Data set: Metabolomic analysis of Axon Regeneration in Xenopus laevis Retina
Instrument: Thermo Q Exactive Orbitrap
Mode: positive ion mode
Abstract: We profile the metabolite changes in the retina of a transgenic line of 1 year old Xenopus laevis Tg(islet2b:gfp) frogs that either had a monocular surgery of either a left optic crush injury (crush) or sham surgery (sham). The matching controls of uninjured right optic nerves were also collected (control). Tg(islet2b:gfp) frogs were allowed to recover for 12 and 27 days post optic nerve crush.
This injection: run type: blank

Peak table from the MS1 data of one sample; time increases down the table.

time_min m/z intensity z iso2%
9.07 217.1044 4.6e4 - -
9.07 182.1901 4.4e4 1 -
9.07 353.1447 4.0e4 - -
9.07 229.1407 3.8e4 1 -
9.07 227.1250 3.6e4 1 -
9.07 129.1386 3.6e4 1 -
9.07 271.1511 3.4e4 - -
9.07 117.1387 3.3e4 - -
9.07 111.0919 3.3e4 - -
9.07 341.2656 3.2e4 - -
9.07 261.1304 3.0e4 - -
9.07 125.1074 2.9e4 - -
9.07 277.1136 2.7e4 - -
9.07 315.1773 2.7e4 - -
9.07 257.1355 2.7e4 - -
9.07 224.1853 2.6e4 1 -
9.07 327.2499 2.4e4 - -
9.07 300.1131 2.4e4 1 55
9.07 232.0489 2.3e4 - -
9.07 305.1565 2.3e4 - -
9.07 204.2198 2.3e4 1 -
9.07 321.1587 2.2e4 - -
9.07 355.2812 2.2e4 1 -
9.07 325.0014 2.1e4 - -
9.08 251.1849 7.2e4 1 -
9.08 296.2426 5.3e4 1 -
9.08 352.1818 5.0e4 1 -
9.08 336.2738 4.7e4 1 -
9.08 268.2113 4.5e4 1 -
9.08 278.2321 3.6e4 1 -
9.08 326.2531 2.6e4 - -
9.08 291.2160 2.2e4 - -
9.15 74.0970 4.1e4 - -
9.16 105.0426 1.9e5 1 -
9.16 208.0391 1.6e5 - -
9.16 113.1075 1.1e5 - -
9.16 227.0336 9.9e4 - -
9.16 167.0126 8.9e4 - -
9.16 296.9702 6.0e4 - -
9.16 75.1004 2.5e4 - -
9.16 103.1233 2.4e4 - -
9.17 144.9820 1.5e5 - -
9.17 222.1697 9.3e4 - -
9.17 265.1443 6.9e4 1 47
9.17 146.9802 6.6e4 1 -
9.21 204.2264 6.9e4 - -
9.22 129.1387 2.4e4 - -
9.24 74.0970 3.9e5 - -
9.24 117.1388 3.0e4 - -
9.25 273.1668 6.0e5 1 -
9.25 313.1980 2.6e5 1 1
9.25 208.0392 1.9e5 1 -
9.25 113.1076 1.9e5 - -
9.25 222.1698 1.5e5 1 -
9.25 331.2086 1.5e5 - -
9.25 167.0127 1.3e5 1 -
9.25 215.1252 1.2e5 1 -
9.25 305.1478 9.7e4 1 34
9.25 227.0336 9.3e4 1 -
9.25 250.2010 9.0e4 - -
9.25 181.0283 8.4e4 1 -
9.25 284.3307 7.9e4 1 -
9.25 222.0548 7.3e4 1 -
9.25 255.1563 7.1e4 1 -
9.25 296.9703 6.7e4 1 -
9.25 310.9859 6.3e4 - -
9.25 319.1635 6.3e4 1 40
9.25 241.0493 6.2e4 1 -
9.25 127.1231 5.4e4 1 -
9.25 196.2058 5.2e4 1 -
9.25 263.0885 5.0e4 1 -
9.25 217.1045 4.4e4 - -
9.25 271.1512 3.9e4 - -
9.25 227.1251 3.8e4 1 -
9.25 125.1074 3.8e4 1 -
9.25 229.1408 3.6e4 1 -
9.25 341.2658 3.3e4 - -
9.25 353.1448 3.2e4 - -
9.25 315.1774 3.2e4 1 -
9.25 355.2814 2.8e4 - -
9.25 261.1305 2.7e4 - -
9.25 257.1356 2.7e4 1 -
9.25 280.0963 2.6e4 - -
9.25 305.1566 2.5e4 - -
9.25 232.0490 2.5e4 1 -
9.25 327.2501 2.4e4 - -
9.25 300.1133 2.3e4 - -
9.27 83.0609 6.3e4 - -
9.27 79.9903 3.2e4 - -
9.28 102.1281 7.8e4 1 -
9.28 111.0919 4.4e4 - -
9.28 75.1004 4.2e4 - -
9.28 103.1233 3.9e4 - -
9.28 117.1388 3.5e4 - -
9.28 90.0918 2.2e4 - -
9.29 74.0971 3.1e5 - -
9.29 308.2427 9.8e4 1 -
9.29 130.1590 7.4e4 1 -
9.29 182.1902 4.3e4 - -
9.33 105.0426 7.7e4 - -
